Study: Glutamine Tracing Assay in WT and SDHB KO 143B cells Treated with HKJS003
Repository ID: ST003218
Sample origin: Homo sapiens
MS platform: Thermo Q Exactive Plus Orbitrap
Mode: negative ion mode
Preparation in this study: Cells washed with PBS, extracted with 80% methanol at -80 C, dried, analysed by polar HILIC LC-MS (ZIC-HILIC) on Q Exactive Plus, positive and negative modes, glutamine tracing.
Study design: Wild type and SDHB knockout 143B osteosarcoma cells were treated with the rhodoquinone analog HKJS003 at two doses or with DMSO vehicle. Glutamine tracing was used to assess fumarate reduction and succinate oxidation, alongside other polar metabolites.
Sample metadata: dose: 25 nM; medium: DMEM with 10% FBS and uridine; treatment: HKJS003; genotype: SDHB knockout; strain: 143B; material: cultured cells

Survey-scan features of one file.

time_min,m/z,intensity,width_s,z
12.52,441.944,4.9e4,10,-
12.54,322.068,1.6e5,10,-
12.54,159.527,1.1e5,10,-
12.54,331.093,6.8e4,9,-
12.54,156.041,6.1e4,14,-
12.54,444.943,5.9e4,13,-
12.54,446.944,5.2e4,10,-
12.56,119.035,7.3e4,16,-
12.56,160.070,5.7e4,12,-
12.59,94.003,2.6e5,17,-
12.59,97.003,8.2e4,13,-
12.59,108.032,5.9e4,14,-
12.61,117.020,1.9e5,13,-
12.61,172.070,6.5e4,27,-
12.61,106.036,5.5e4,7,-
12.61,206.068,5.2e4,23,-
12.61,93.045,5.1e4,12,-
12.61,176.065,4.8e4,9,-
12.64,226.073,1.3e5,10,-
12.64,115.029,8.0e4,27,-
12.64,215.068,7.7e4,20,-
12.64,189.041,7.4e4,26,-
12.64,271.095,6.8e4,17,-
12.64,215.057,6.3e4,14,-
12.64,186.067,6.0e4,24,-
12.64,222.078,5.8e4,9,-
12.64,226.110,5.6e4,10,-
12.64,264.101,5.6e4,6,-
12.64,180.041,5.5e4,13,-
12.64,96.044,5.5e4,35,-
12.64,242.068,5.3e4,7,-
12.64,106.044,5.2e4,10,-
12.64,106.043,5.1e4,12,-
12.64,217.084,4.8e4,6,-
12.66,106.048,4.7e4,6,-
12.68,161.913,7.0e4,101,-
12.68,121.059,4.8e4,10,-
12.68,204.052,4.8e4,6,-
12.71,176.082,1.2e5,45,-
12.73,200.173,6.1e4,14,-
12.76,131.084,1.2e5,13,-
12.76,150.001,5.5e4,19,-
12.76,99.044,5.1e4,42,-
12.80,235.953,1.2e5,42,-
12.83,118.004,7.9e4,10,-
12.83,176.941,5.0e4,10,-
12.83,164.057,5.0e4,7,-
12.85,117.020,1.9e5,6,-
12.85,147.055,7.7e4,30,-
12.85,144.019,6.1e4,27,-
12.85,119.043,5.7e4,12,-
12.85,130.094,5.6e4,88,-
12.85,119.035,5.5e4,13,-
12.85,123.038,5.3e4,12,-
12.85,163.051,5.2e4,29,-
12.85,217.084,5.0e4,13,-
12.85,131.043,5.0e4,7,-
12.85,129.029,4.9e4,14,-
12.88,219.088,9.9e4,17,-
12.88,158.054,7.9e4,48,-
12.88,197.083,6.8e4,74,-
12.88,178.073,6.2e4,43,-
12.88,92.032,5.9e4,45,-
12.88,194.057,5.4e4,19,-
12.88,90.026,5.1e4,19,-
12.88,136.014,4.9e4,9,-
12.90,293.064,8.9e4,20,-
12.90,235.079,8.4e4,20,-
12.90,130.050,5.4e4,12,-
12.95,131.082,3.6e5,19,-
12.95,117.020,1.5e5,9,-
12.95,172.070,6.9e4,30,-
12.95,213.149,6.8e4,59,-
12.95,146.046,6.8e4,17,-
12.95,108.032,6.0e4,16,-
12.95,173.957,5.7e4,26,-
12.95,313.931,5.6e4,58,-
12.95,112.003,4.8e4,13,-
12.97,195.086,2.3e5,20,-
12.97,180.041,5.5e4,14,-
12.97,192.077,5.2e4,12,-
13.00,174.107,1.4e5,22,-
13.02,113.060,6.6e4,49,-
13.02,206.163,5.2e4,23,-
13.04,139.014,5.3e4,7,-
13.07,107.037,9.2e4,6,-
13.07,200.173,5.8e4,12,-
13.07,99.008,5.3e4,10,-
13.07,196.928,5.1e4,30,-
13.12,155.070,5.6e4,32,-
13.12,140.071,5.3e4,19,-
13.14,108.032,6.0e4,7,-
13.14,176.065,5.8e4,9,-
13.14,95.060,5.3e4,16,-
13.14,188.082,5.2e4,9,-
13.14,131.043,5.1e4,9,-
13.14,199.097,5.0e4,48,-
13.16,186.067,5.4e4,7,-
13.19,94.003,2.6e5,13,-
13.19,117.020,2.5e5,12,-
13.19,104.024,1.3e5,10,-
13.19,137.046,1.2e5,35,-
13.19,84.019,1.1e5,19,-
13.19,143.035,1.0e5,13,-
13.19,149.054,9.6e4,64,-
13.19,207.088,8.1e4,59,-
13.19,118.004,7.8e4,10,-
13.19,97.003,7.3e4,33,-
13.19,115.029,7.1e4,10,-
13.19,192.077,7.1e4,16,-
13.19,160.070,7.0e4,29,-
13.19,93.045,5.5e4,20,-
13.19,140.034,5.4e4,72,-
13.19,92.013,5.2e4,9,-
13.19,168.077,4.9e4,9,-
13.19,123.067,4.8e4,9,-
13.21,135.030,2.3e5,25,-
13.21,159.030,1.8e5,16,-
13.21,191.093,1.5e5,35,-
13.21,211.073,1.4e5,56,-
13.21,217.073,1.3e5,16,-
13.21,155.036,1.2e5,16,-
13.21,132.039,1.1e5,16,-
13.21,212.057,8.8e4,10,-
13.21,170.046,8.8e4,62,-
13.21,215.093,8.7e4,59,-
13.21,201.089,8.4e4,19,-
13.21,182.056,8.3e4,13,-
13.21,146.046,8.2e4,13,-
13.21,223.074,8.2e4,12,-
13.21,84.027,7.6e4,30,-
13.21,141.066,7.5e4,55,-
13.21,218.104,7.4e4,46,-
13.21,149.082,7.2e4,9,-
13.21,215.057,7.0e4,7,-
13.21,187.073,6.9e4,85,-
13.21,231.089,6.4e4,9,-
13.21,124.014,6.2e4,7,-
13.21,194.057,6.1e4,10,-
13.21,96.044,6.1e4,41,-
13.21,72.992,6.0e4,22,-
13.21,234.100,5.9e4,9,-
13.21,180.041,5.9e4,13,-
13.21,135.038,5.9e4,40,-
13.21,92.032,5.8e4,7,-
13.21,273.111,5.6e4,4,-
13.21,226.085,5.5e4,4,-
13.21,174.030,4.8e4,7,-
13.21,188.046,4.7e4,7,-
13.24,136.961,5.8e4,119,-
13.26,133.065,5.8e4,75,-
13.28,117.020,1.8e5,4,-
13.28,156.894,5.3e4,28,-
13.28,130.050,4.7e4,7,-
13.28,136.990,4.7e4,10,-
13.31,131.083,1.2e5,23,-
13.31,155.070,6.0e4,68,-
13.31,90.026,5.6e4,13,-
13.31,160.892,5.2e4,9,-
13.31,118.932,5.1e4,13,-
13.33,224.916,8.9e4,71,-
13.33,144.110,7.7e4,199,-
13.38,130.094,5.6e4,58,-
13.41,89.013,1.7e5,29,-
13.41,174.041,6.7e4,6,-
13.41,92.032,6.7e4,13,-
13.41,167.045,5.6e4,15,-
13.41,119.043,5.0e4,9,-
13.41,227.094,4.7e4,4,-
13.43,136.949,5.5e4,36,-
13.45,139.014,5.1e4,7,-
13.45,163.051,4.8e4,26,-
13.48,112.936,2.9e5,16,-
13.48,99.044,7.1e4,71,-
13.48,118.932,6.0e4,42,-
13.50,117.020,2.1e5,22,-
13.50,149.035,1.1e5,82,-
13.50,94.040,9.7e4,12,-
13.50,119.035,8.0e4,12,-
13.50,182.056,7.8e4,28,-
13.50,146.046,7.7e4,39,-
13.50,129.029,6.5e4,30,-
13.50,108.032,6.4e4,29,-
13.50,176.941,6.4e4,23,-
13.50,99.008,4.7e4,29,-
13.53,216.853,9.8e4,184,-
13.53,218.104,7.7e4,28,-
13.53,106.043,5.6e4,12,-
13.53,156.041,5.2e4,13,-
13.53,170.996,4.9e4,19,-
13.57,199.097,4.7e4,22,-
13.62,215.093,9.4e4,28,-
13.62,221.068,5.9e4,10,-
13.62,121.059,5.7e4,12,-
13.62,84.027,5.6e4,19,-
13.65,158.035,1.5e5,22,-
13.65,215.068,7.0e4,25,-
13.65,174.041,7.0e4,19,-
13.65,158.054,6.8e4,29,-
13.65,212.057,6.7e4,33,-
